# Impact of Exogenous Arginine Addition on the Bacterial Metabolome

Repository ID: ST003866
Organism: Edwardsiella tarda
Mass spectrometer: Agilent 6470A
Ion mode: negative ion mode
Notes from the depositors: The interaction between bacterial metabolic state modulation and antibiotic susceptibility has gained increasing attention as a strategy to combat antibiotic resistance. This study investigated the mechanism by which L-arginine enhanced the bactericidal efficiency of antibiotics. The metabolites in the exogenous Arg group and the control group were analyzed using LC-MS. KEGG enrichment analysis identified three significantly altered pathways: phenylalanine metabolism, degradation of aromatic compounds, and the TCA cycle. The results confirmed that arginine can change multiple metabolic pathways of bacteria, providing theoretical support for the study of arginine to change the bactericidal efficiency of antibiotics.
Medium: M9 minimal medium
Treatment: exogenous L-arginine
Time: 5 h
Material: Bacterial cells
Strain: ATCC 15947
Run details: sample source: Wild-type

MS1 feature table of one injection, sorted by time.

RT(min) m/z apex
6.60 545.005 1.1e6
6.60 267.102 1.0e6
6.60 535.001 9.0e5
6.60 236.979 8.1e5
6.60 514.994 8.1e5
6.60 373.045 6.6e5
6.60 494.988 5.9e5
6.61 555.008 1.4e6
6.61 164.926 8.2e5
6.61 599.037 6.1e5
6.62 238.931 1.6e6
6.62 112.988 7.7e5
6.63 215.165 8.9e5
6.63 173.117 8.4e5
6.63 523.228 7.2e5
6.63 129.018 5.6e5
6.63 530.988 5.1e5
6.64 332.979 5.5e5
6.64 362.941 5.1e5
6.66 565.050 1.1e6
6.66 629.026 1.1e6
6.66 615.049 8.4e5
6.66 615.007 8.1e5
6.66 475.039 6.5e5
6.66 504.991 6.2e5
6.66 508.985 6.1e5
6.66 342.872 5.6e5
6.66 573.017 5.4e5
6.67 377.158 1.1e6
6.67 549.018 1.1e6
6.67 331.153 1.0e6
6.67 227.128 7.2e5
6.67 570.999 6.2e5
6.67 571.021 5.7e5
6.67 285.207 5.2e5
6.67 194.987 5.1e5
6.68 113.988 1.8e6
6.68 301.202 7.6e5
6.68 170.943 7.0e5
6.68 428.979 5.9e5
6.68 321.074 5.7e5
6.68 129.054 5.6e5
6.69 253.087 1.6e6
6.69 295.264 1.2e6
6.69 255.079 9.0e5
6.69 211.133 7.2e5
6.69 647.015 7.1e5
6.69 540.992 6.9e5
6.69 456.017 6.0e5
6.69 394.976 5.8e5
6.72 220.146 2.0e6
6.72 307.116 1.9e6
6.72 213.066 1.6e6
6.72 429.150 1.3e6
6.72 255.121 1.2e6
6.72 563.035 8.3e5
6.72 402.893 6.4e5
6.72 197.002 4.9e5
6.73 187.133 3.0e6
6.73 447.166 1.2e6
6.73 587.014 1.1e6
6.74 538.994 6.8e5
6.75 102.956 1.9e6
6.75 529.011 1.1e6
6.75 577.011 8.6e5
6.75 450.982 7.3e5
6.75 547.001 6.8e5
6.75 573.039 6.4e5
6.75 693.038 6.3e5
6.75 560.996 6.2e5
6.75 647.054 6.2e5
6.75 474.982 5.9e5
6.75 394.890 5.0e5
6.75 154.050 4.4e5
6.76 523.001 1.6e6
6.76 601.032 1.3e6
6.76 619.021 9.4e5
6.76 633.038 9.0e5
6.76 482.988 8.5e5
6.76 519.007 8.3e5
6.76 506.988 7.6e5
6.76 530.988 6.1e5
6.76 533.023 6.0e5
6.76 496.985 5.7e5
6.76 637.009 5.7e5
6.76 665.044 5.6e5
6.76 452.979 5.5e5
6.76 472.985 5.4e5
6.76 641.025 4.5e5
6.77 267.196 9.7e5
6.77 572.996 7.9e5
6.77 567.008 7.4e5
6.77 605.002 6.1e5
6.77 609.018 5.7e5
6.77 617.025 4.9e5
6.78 265.142 3.0e6
6.78 210.076 1.4e6
6.78 200.011 9.6e5
6.78 597.058 7.0e5
6.78 661.031 6.9e5
6.78 165.055 6.8e5
6.78 333.129 6.6e5
6.78 571.022 5.8e5
6.78 613.032 5.5e5
6.78 202.993 5.3e5
6.78 675.048 5.0e5
6.78 363.024 4.9e5
6.79 459.202 2.1e6
6.79 583.000 8.7e5
6.79 438.982 6.6e5
6.79 251.165 6.2e5
6.79 581.003 5.4e5
6.79 577.031 5.3e5
6.79 683.033 5.1e5
6.80 384.166 8.1e5
6.80 679.022 5.5e5
6.82 651.027 7.2e5
6.83 301.121 1.4e6
6.83 421.236 8.5e5
6.83 581.026 7.9e5
6.83 599.014 6.8e5
6.83 434.012 6.3e5
6.83 336.973 6.1e5
6.83 559.000 4.7e5
6.84 227.165 2.4e6
6.84 395.243 8.1e5
6.84 295.152 5.7e5
6.84 603.006 4.9e5
6.85 390.239 2.3e6
6.85 600.217 1.7e6
6.85 668.205 9.1e5
6.85 564.167 5.1e5
6.85 553.032 4.5e5
6.86 377.021 3.9e5
6.87 495.236 2.0e6
6.88 368.184 2.4e6
6.88 368.978 1.0e6
6.88 412.966 4.6e5
6.89 482.252 1.4e6
6.89 291.160 8.4e5
6.90 326.903 4.4e5
6.90 533.023 4.3e5
6.91 455.241 4.0e5
6.92 412.210 2.2e6
6.92 258.150 2.0e6
6.92 513.247 5.0e5
6.92 524.216 4.7e5
6.93 602.233 2.3e6
6.93 670.221 9.9e5
6.93 566.183 7.7e5
6.93 224.092 5.7e5
6.93 116.564 5.0e5
6.93 179.107 4.8e5
6.93 683.034 4.0e5
6.94 113.006 8.7e5
6.94 249.149 6.5e5
6.94 421.200 6.2e5
6.95 423.215 9.4e5
6.95 187.133 7.0e5
6.95 632.996 4.1e5
6.95 209.003 3.6e5
6.96 497.252 3.1e6
6.96 421.101 1.3e6
6.96 232.984 1.0e6
6.96 215.165 8.6e5
6.96 478.257 7.0e5
6.96 241.010 4.0e5
6.96 472.984 3.9e5
6.96 589.010 3.9e5
6.97 503.203 1.4e6
6.97 443.083 1.1e6
6.97 267.102 7.0e5
6.97 511.071 5.3e5
6.97 631.021 4.4e5
6.97 162.981 3.8e5
6.98 449.150 5.3e5
6.99 175.958 6.6e5
7.00 351.179 1.3e6
7.00 345.031 1.0e6
7.00 183.102 6.6e5
7.00 277.142 6.1e5
7.00 154.050 4.8e5
7.01 283.110 1.5e6
7.01 116.931 3.8e5
7.02 410.860 4.5e5
7.02 285.207 4.2e5
7.02 338.874 3.9e5
7.03 355.210 1.5e6
7.03 527.033 3.6e5
7.04 301.121 1.6e6
7.04 510.985 4.0e5
7.05 573.206 5.8e5
7.05 192.988 3.6e5
7.06 505.218 1.8e6
7.06 257.176 1.8e6
7.06 269.212 1.4e6
7.06 222.077 1.2e6
7.06 279.157 7.6e5
7.06 112.979 5.0e5
7.06 508.267 4.3e5
